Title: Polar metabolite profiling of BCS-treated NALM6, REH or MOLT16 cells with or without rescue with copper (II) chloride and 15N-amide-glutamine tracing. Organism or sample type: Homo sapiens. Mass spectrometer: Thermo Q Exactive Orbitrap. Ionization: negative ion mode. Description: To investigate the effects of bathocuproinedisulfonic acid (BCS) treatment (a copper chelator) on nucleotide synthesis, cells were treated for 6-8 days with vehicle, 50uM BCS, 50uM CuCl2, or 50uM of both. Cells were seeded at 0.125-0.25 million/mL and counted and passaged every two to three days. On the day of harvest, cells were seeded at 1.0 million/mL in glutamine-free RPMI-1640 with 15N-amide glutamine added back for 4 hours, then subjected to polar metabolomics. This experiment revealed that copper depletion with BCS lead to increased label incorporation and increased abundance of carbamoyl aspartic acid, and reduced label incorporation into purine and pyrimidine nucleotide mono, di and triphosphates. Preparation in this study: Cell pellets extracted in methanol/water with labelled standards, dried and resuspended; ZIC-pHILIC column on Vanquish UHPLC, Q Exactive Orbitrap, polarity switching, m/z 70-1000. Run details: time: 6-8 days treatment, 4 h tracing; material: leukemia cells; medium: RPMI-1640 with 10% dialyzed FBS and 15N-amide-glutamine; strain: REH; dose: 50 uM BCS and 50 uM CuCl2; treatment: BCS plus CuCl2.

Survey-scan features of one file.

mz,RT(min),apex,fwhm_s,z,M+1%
394.763,6.26,1.7e6,6,-,-
398.956,6.26,1.6e6,3,-,-
390.038,6.26,1.6e6,5,-,-
625.950,6.26,1.4e6,3,-,-
347.026,6.26,1.3e6,7,-,-
395.008,6.26,1.3e6,6,-,-
321.986,6.26,1.2e6,7,-,-
257.876,6.26,1.2e6,12,-,-
307.004,6.26,1.1e6,5,-,-
416.948,6.26,1.0e6,3,-,-
410.961,6.26,6.3e5,6,-,-
379.979,6.26,6.2e5,6,-,-
641.945,6.26,4.4e5,6,-,-
145.016,6.26,2.5e6,12,-,-
395.173,6.26,1.9e6,8,1,15
83.014,6.26,1.1e6,17,-,-
258.004,6.26,1.1e6,9,-,-
87.997,6.26,8.8e5,4,-,-
759.970,6.26,8.0e5,6,-,-
292.965,6.26,7.2e5,6,-,-
127.005,6.26,6.4e5,13,-,-
230.009,6.26,6.1e5,4,-,-
168.014,6.26,5.4e5,7,-,-
408.047,6.26,5.3e5,6,-,-
291.975,6.26,4.8e5,4,-,-
257.870,6.29,1.5e6,4,-,-
106.997,6.29,1.4e6,12,-,-
277.944,6.29,8.5e5,8,-,-
261.975,6.29,8.1e5,7,-,-
154.059,6.29,5.7e5,7,-,-
82.996,6.29,4.7e5,12,-,-
368.010,6.29,3.3e5,6,-,-
408.060,6.31,4.9e5,11,-,-
154.016,6.31,1.1e6,41,-,-
200.014,6.31,4.7e5,7,-,-
75.009,6.31,4.6e5,9,-,-
140.992,6.31,3.8e5,7,-,-
367.007,6.34,1.9e6,31,-,-
351.012,6.34,1.7e6,38,-,-
259.971,6.34,6.7e5,8,-,-
123.011,6.34,5.2e5,12,-,-
365.995,6.34,4.5e5,7,-,-
258.022,6.34,4.2e5,6,-,-
246.006,6.34,3.3e5,7,-,-
258.028,6.36,1.8e5,4,-,-
83.025,6.36,2.1e6,6,-,-
165.998,6.36,4.4e5,20,-,-
242.177,6.36,1.9e5,9,-,-
145.016,6.38,2.7e6,13,-,-
98.743,6.38,1.8e6,12,-,-
363.997,6.38,1.7e6,3,-,-
277.997,6.38,1.3e6,3,-,-
226.998,6.38,6.2e5,4,-,-
383.047,6.38,5.6e5,4,-,-
152.986,6.38,5.4e5,6,-,-
212.019,6.38,4.2e5,6,-,-
183.989,6.38,3.6e5,6,-,-
167.989,6.38,3.6e5,12,-,-
399.971,6.38,1.8e5,6,-,-
594.979,6.40,2.5e6,3,-,-
409.044,6.40,1.6e6,3,-,-
427.942,6.40,1.3e6,3,-,-
394.923,6.40,1.2e6,3,-,-
321.985,6.40,1.1e6,3,-,-
428.933,6.40,1.1e6,3,-,-
625.950,6.40,1.1e6,3,-,-
306.968,6.40,7.1e5,3,-,-
382.967,6.40,6.7e5,3,-,-
555.022,6.40,6.2e5,3,-,-
294.994,6.40,4.6e5,3,-,-
286.920,6.40,3.7e5,3,-,-
310.978,6.40,2.3e5,7,-,-
283.265,6.40,2.3e5,4,-,-
177.980,6.41,5.1e5,12,-,-
134.009,6.41,4.4e5,18,-,-
137.106,6.41,3.9e5,6,-,-
205.975,6.41,3.7e5,6,-,-
261.991,6.41,3.0e5,6,-,-
352.016,6.41,2.8e5,9,-,-
227.012,6.41,2.2e5,6,-,-
156.003,6.41,2.0e5,6,-,-
246.986,6.41,1.7e5,6,-,-
812.921,6.43,1.2e6,15,-,-
258.016,6.43,2.1e5,4,-,-
235.978,6.46,3.7e5,4,-,-
138.970,6.46,2.0e5,6,-,-
200.999,6.48,7.6e5,25,-,-
183.001,6.48,4.7e5,20,-,-
166.016,6.48,3.8e5,15,-,-
258.023,6.48,2.8e5,3,-,-
233.978,6.48,2.6e5,8,-,-
124.053,6.48,2.6e5,6,-,-
394.924,6.50,6.6e5,6,-,-
306.968,6.50,5.9e5,7,-,-
286.920,6.50,2.6e5,11,-,-
333.043,6.50,1.9e5,3,-,-
175.026,6.51,2.4e6,6,-,-
245.972,6.51,2.3e6,3,-,-
277.944,6.51,2.3e6,3,-,-
409.044,6.51,2.1e6,4,-,-
